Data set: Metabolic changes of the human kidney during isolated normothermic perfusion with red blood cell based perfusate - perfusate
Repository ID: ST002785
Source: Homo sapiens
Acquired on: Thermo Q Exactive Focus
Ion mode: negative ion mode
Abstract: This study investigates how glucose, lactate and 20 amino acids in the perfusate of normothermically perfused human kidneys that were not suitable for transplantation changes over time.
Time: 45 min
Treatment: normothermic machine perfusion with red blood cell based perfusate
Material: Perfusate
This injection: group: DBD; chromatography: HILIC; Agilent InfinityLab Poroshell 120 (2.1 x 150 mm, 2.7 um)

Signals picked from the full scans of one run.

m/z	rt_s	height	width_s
167.984	733	5.4e4	2
147.066	733	4.3e4	3
294.902	733	3.9e4	9
196.054	733	4.5e4	5
228.004	733	4.3e4	4
248.888	733	3.8e4	1
288.083	733	3.1e4	4
281.248	734	4.8e4	27
93.981	734	4.1e4	1
79.957	734	3.3e4	5
465.040	734	3.1e4	6
352.942	734	3.1e4	11
114.980	734	2.6e5	16
175.007	734	8.4e4	6
157.043	734	7.6e4	11
182.093	734	7.3e4	3
264.960	734	5.0e4	13
174.899	734	9.0e4	2
168.050	734	7.4e4	4
671.799	734	6.1e4	5
125.900	734	4.7e4	6
351.095	734	4.7e4	7
290.934	734	4.4e4	11
74.033	734	4.2e4	10
139.000	734	4.1e4	5
482.032	734	3.7e4	7
537.953	734	3.3e4	6
216.853	735	1.3e5	4
103.003	735	8.8e4	31
315.975	735	3.4e4	4
274.931	735	1.8e5	18
186.077	735	5.2e4	3
158.046	735	4.2e4	2
153.991	735	3.9e4	2
250.868	735	1.1e5	13
346.855	735	1.1e5	11
408.866	735	1.0e5	12
76.979	735	7.8e4	9
139.994	735	6.4e4	10
466.786	735	5.0e4	11
